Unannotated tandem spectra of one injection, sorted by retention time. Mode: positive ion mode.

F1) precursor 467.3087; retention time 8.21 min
467.3067 100

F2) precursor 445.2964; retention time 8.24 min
445.2943 100
443.3354 5
128.9542 4

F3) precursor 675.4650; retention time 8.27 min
675.4623 100
673.4352 11
672.9351 14
672.4368 23
404.9224 5
362.8782 8
336.9295 16
226.9543 6
216.9211 9
200.9523 59
128.9538 6

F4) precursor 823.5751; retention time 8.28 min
823.5746 100
226.9528 1

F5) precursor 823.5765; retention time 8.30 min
823.5765 100
301.2122 1
226.9540 3

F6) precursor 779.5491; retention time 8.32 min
779.5498 100
777.0031 1
776.5251 1
368.8817 1
301.2148 1
232.9134 1
226.9505 1
200.9511 1
158.9596 1

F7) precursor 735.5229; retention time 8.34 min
735.5234 100

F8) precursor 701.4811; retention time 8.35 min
701.4814 100
226.9525 1

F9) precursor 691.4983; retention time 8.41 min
691.4950 100
689.4250 4
226.9500 20
216.9225 16
200.9524 4
158.9641 10
90.9743 4

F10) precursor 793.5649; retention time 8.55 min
793.5657 100
386.8499 5
336.9366 5
322.8889 6
256.8199 5
226.9547 10
216.9194 6
200.9523 8
158.9642 13

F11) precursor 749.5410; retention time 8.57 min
749.5384 100
747.4708 2
352.8970 3
226.9474 5
216.9217 5
200.9521 3

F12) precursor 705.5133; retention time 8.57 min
705.5121 100
368.8814 1
226.9511 3
158.9641 1
89.0608 1

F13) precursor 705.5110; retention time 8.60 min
705.5113 100
703.4501 6
651.3956 5
362.9304 7
294.9389 6
242.9431 5
232.9131 4
227.9567 4
226.9522 30
200.9510 8
158.9644 4
90.9770 7

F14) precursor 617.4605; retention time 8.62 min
617.4607 100
558.0165 2
540.0069 7
477.9904 4
475.9922 2
457.9797 1
455.9901 2
415.9727 2
413.9749 1
393.9741 3
331.9562 1
289.9475 1
269.9354 1
226.9527 1

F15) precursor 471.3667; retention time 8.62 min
471.3664 100
469.3464 6
200.9529 21
90.9776 4

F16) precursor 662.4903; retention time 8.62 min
662.4933 100
659.4870 14
659.4360 25
326.8975 17
226.9441 14
200.9525 77

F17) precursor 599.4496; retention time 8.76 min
599.4501 100
597.4359 6
596.5992 2
596.4176 2
312.3279 2
284.8175 2
200.9519 13
190.9229 2
184.8910 1
158.9630 2

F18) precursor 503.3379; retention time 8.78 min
503.3376 100
253.8774 4
252.8765 7
184.8879 8
158.9635 5

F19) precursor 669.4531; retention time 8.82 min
669.4557 100
667.4229 6
326.8990 6
311.2961 14
226.9510 7
216.9250 6
200.9517 28
190.9280 10
158.9649 5
90.9771 8

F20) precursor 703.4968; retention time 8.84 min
703.4965 100
701.4382 1
700.4695 1
362.9261 1
362.8547 2
226.9527 13
200.9497 1
174.9526 1
158.9622 3
90.9774 2

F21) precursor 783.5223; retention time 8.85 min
783.5204 100
781.4913 6
404.9191 5
378.9086 6
336.9224 5
310.9313 12
226.9527 14
200.9509 13
174.9531 15
158.9619 5
90.9778 5

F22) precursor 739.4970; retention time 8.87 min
739.4990 100
737.5168 2
708.9673 6
708.4550 4
350.9411 2
336.9340 2
226.9501 3
216.9206 2
200.9532 10
90.9754 2

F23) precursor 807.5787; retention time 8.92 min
807.5797 100
404.9167 1
336.9249 2
332.9137 1
226.9520 3
216.9192 1
200.9513 2
158.9644 2

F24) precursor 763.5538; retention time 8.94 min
763.5546 100
352.8918 1
226.9516 3
218.9187 1
216.9237 2

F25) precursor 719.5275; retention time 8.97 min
719.5282 100
226.9521 1
200.9542 1
174.9552 1

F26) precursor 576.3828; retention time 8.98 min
576.3818 100
574.8660 3
573.4312 3
346.7924 3
242.8420 3
158.9637 4

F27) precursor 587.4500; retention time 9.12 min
587.4492 100
585.4289 4
320.8689 4
312.8329 3
252.8747 4
248.8812 4
216.9213 5
200.9522 17
184.8839 4

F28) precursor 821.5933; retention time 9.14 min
821.5923 100
819.5886 5
818.5636 7
410.8680 5
310.9280 4
226.9509 9
218.9218 7
216.9190 9
200.9509 7
158.9619 9
90.9760 6

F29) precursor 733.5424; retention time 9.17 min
733.5428 100
731.4704 1
730.4677 1
394.8855 2
362.9288 1
336.9283 1
320.8639 1
226.9507 6
216.9221 1
200.9527 4
158.9673 2
90.9762 1

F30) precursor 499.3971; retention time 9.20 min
499.3969 100
252.8767 2
226.9520 10
226.8784 2
184.8903 9
158.9639 12
90.9761 12

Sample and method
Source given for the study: Marine Sediment
Mass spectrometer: impact
Material: marine reef sediment
Method: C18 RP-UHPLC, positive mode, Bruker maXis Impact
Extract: 50% methanol
Title: SEED Sediment Samples Dec 2018
Tags: Marine Sediment, Reef, Soil
